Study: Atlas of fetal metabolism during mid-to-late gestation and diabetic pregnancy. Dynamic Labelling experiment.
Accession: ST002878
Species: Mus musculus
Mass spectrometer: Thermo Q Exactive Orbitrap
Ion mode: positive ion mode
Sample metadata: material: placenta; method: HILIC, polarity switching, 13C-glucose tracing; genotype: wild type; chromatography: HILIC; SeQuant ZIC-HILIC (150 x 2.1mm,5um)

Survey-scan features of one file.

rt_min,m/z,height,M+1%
9.22,283.0183,7.4e4,20
9.22,109.0286,5.4e4,-
9.22,176.9613,3.1e4,-
9.22,380.8572,2.2e4,-
9.22,450.1265,1.9e4,-
9.22,289.0382,1.7e4,-
9.22,305.0002,1.6e4,-
9.22,256.9273,1.4e4,-
9.22,115.0486,1.3e4,-
9.22,612.1783,1.3e4,-
9.22,182.0843,1.2e4,-
9.22,766.1448,1.1e4,-
9.22,262.1389,1.1e4,-
9.22,113.0599,9.2e3,-
9.22,116.1071,8.7e3,-
9.22,148.1146,8.0e3,-
9.22,462.1449,7.9e3,-
9.22,101.0600,7.3e3,-
9.22,81.0703,7.2e3,-
9.22,343.9328,6.2e3,-
9.28,175.0824,6.5e4,-
9.28,784.1569,2.7e4,43
9.28,262.9065,2.2e4,-
9.28,300.8909,1.6e4,-
9.28,354.0350,1.0e4,-
9.28,806.1367,8.8e3,-
9.28,108.0810,8.0e3,-
9.33,447.0666,1.0e5,-
9.33,142.9479,8.3e4,-
9.33,112.0507,7.8e4,-
9.33,562.1537,6.7e4,-
9.33,346.0402,5.8e4,-
9.33,90.0918,5.4e4,-
9.33,247.1030,1.7e4,-
9.33,205.0817,1.2e4,-
9.33,158.9218,6.3e3,-
9.39,205.1546,1.0e5,-
9.39,631.1482,5.6e4,-
9.39,340.1812,4.6e4,-
9.39,227.1152,1.5e4,-
9.39,244.0293,9.9e3,-
9.39,304.1607,9.8e3,-
9.39,246.0361,8.3e3,-
9.39,285.0246,6.7e3,-
9.39,97.0651,6.0e3,-
9.44,219.0049,1.0e5,-
9.44,313.0288,6.3e4,24
9.44,295.1494,6.1e4,26
9.44,297.1746,6.0e4,-
9.44,310.1127,5.6e4,-
9.44,147.1127,3.9e4,-
9.44,273.0364,3.7e4,-
9.44,237.0152,3.6e4,-
9.44,220.0084,2.9e4,-
9.44,316.1326,2.5e4,-
9.44,301.1692,2.3e4,-
9.44,331.1467,2.2e4,-
9.44,221.0116,2.0e4,-
9.44,222.0151,1.9e4,-
9.44,314.1814,1.8e4,-
9.44,444.2693,1.7e4,-
9.44,285.1203,1.6e4,-
9.44,312.1190,1.4e4,-
9.44,122.0714,1.0e4,-
9.44,808.2450,9.2e3,-
9.44,329.0042,8.7e3,-
9.44,300.1913,7.4e3,-
9.44,348.1394,7.0e3,-
9.44,183.1014,6.5e3,-
9.44,211.1691,5.9e3,-
9.44,227.1024,5.0e3,-
9.50,689.2095,8.2e4,26
9.50,312.1749,3.5e4,-
9.50,520.2523,2.7e4,-
9.50,273.1437,2.3e4,-
9.50,189.1234,1.7e4,-
9.50,294.1644,1.6e4,-
9.50,181.0081,1.4e4,-
9.50,189.1343,1.4e4,-
9.50,303.0469,1.3e4,-
9.50,265.1112,1.3e4,-
9.50,256.2629,1.2e4,-
9.50,241.9701,1.1e4,-
9.50,316.0323,9.3e3,-
9.50,197.9807,8.0e3,-
9.50,302.0627,7.4e3,-
9.50,122.0602,6.3e3,-
9.50,169.1335,5.5e3,-
9.55,350.2278,1.1e5,26
9.55,95.0859,6.2e4,-
9.55,684.2541,5.9e4,30
9.55,205.1184,4.8e4,-
9.55,117.1024,4.7e4,-
9.55,97.0288,4.3e4,-
9.55,551.9659,4.1e4,-
9.55,356.2479,3.8e4,-
9.55,191.0660,3.5e4,-
9.55,649.0209,2.7e4,-
9.55,667.2271,2.6e4,-
9.55,649.2170,1.3e4,-
9.55,212.1145,1.3e4,-
9.55,353.2377,1.2e4,-
9.55,231.0108,1.2e4,-
9.55,741.0710,7.0e3,-
9.55,135.1168,5.3e3,-
9.55,242.1576,5.1e3,-
9.55,181.1220,4.9e3,-
9.61,243.0260,1.1e5,-
9.61,584.0877,1.0e5,31
9.61,589.0430,9.7e4,34
9.61,100.0760,4.9e4,-
9.61,506.0975,3.5e4,22
9.61,567.9688,2.6e4,-
9.61,590.1077,2.5e4,-
9.61,567.0610,2.4e4,-
9.61,592.0532,2.1e4,-
9.61,265.0078,1.9e4,-
9.61,587.0976,1.9e4,-
9.61,589.9507,1.7e4,-
9.61,545.9580,1.4e4,-
9.61,487.1646,1.2e4,-
9.61,290.0718,1.2e4,-
9.61,292.9816,1.1e4,-
9.61,228.1229,9.6e3,-
9.61,196.0804,7.9e3,-
9.61,130.1226,7.3e3,-
9.61,420.3180,6.9e3,-
9.61,135.0804,5.2e3,-
9.66,422.0350,1.0e5,-
9.66,136.0617,8.0e4,-
9.66,426.9903,6.6e4,-
9.66,428.0783,5.4e4,-
9.66,611.0245,2.9e4,-
9.66,595.0631,2.6e4,-
9.66,892.2879,1.7e4,-
9.66,870.3050,1.2e4,-
9.66,307.0321,1.2e4,-
9.66,140.0705,7.8e3,-
9.66,151.1117,7.8e3,-
9.66,216.0949,6.5e3,-
9.66,197.1535,5.1e3,-
9.71,618.0720,6.9e4,-
9.71,617.8216,5.9e4,67
9.71,618.1974,5.6e4,-
9.71,366.0958,4.4e4,-
9.71,134.0447,3.3e4,-
9.71,618.4475,1.6e4,-
9.71,823.9258,1.1e4,-
9.77,617.9468,8.7e4,-
9.77,152.0566,8.0e4,-
9.77,386.0462,6.7e4,-
9.77,706.0812,4.6e4,-
9.77,706.2241,4.1e4,-
9.77,706.3675,4.1e4,-
9.77,705.9380,3.7e4,-
9.77,221.1489,3.1e4,-
9.77,617.6954,3.0e4,-
9.77,706.5105,2.8e4,-
9.77,100.1124,2.7e4,-
9.77,823.4250,1.9e4,98
9.77,823.5936,1.8e4,-
9.77,705.7947,1.7e4,-
9.77,988.3113,1.2e4,-
9.77,988.1108,9.1e3,-
9.77,88.0398,7.9e3,-
9.77,140.1069,6.2e3,-
9.77,288.1435,6.1e3,-
9.82,799.0452,4.5e4,-
9.82,732.2918,2.9e4,96
9.82,680.9244,2.4e4,-
9.82,681.0674,2.3e4,-
9.82,799.2274,2.3e4,-
9.82,681.2106,2.1e4,-
9.82,976.2783,1.7e4,-
9.82,799.3185,1.7e4,-
9.82,681.3537,1.5e4,-
9.82,596.0599,1.4e4,-
9.82,743.2967,1.1e4,-
9.82,240.1704,8.1e3,-
9.82,794.5776,7.8e3,-
9.82,103.9558,6.6e3,-
9.88,98.9845,9.8e4,-
9.88,127.0390,9.3e4,-
9.88,248.0761,7.5e4,-
9.88,225.0154,7.3e4,-
9.88,449.0760,5.5e4,-
9.88,798.7718,5.3e4,-
9.88,732.3746,4.5e4,-
9.88,305.0002,4.4e4,-
9.88,798.8633,4.2e4,-
9.88,262.1389,4.2e4,-
9.88,375.1137,4.2e4,-
9.88,207.0051,3.5e4,-
9.88,799.1366,3.4e4,-
9.88,289.0383,3.2e4,-
9.88,732.7089,2.8e4,-
9.88,286.0283,2.7e4,-
9.88,494.1055,2.2e4,-
9.88,878.7484,2.2e4,-
9.88,109.0287,2.1e4,-
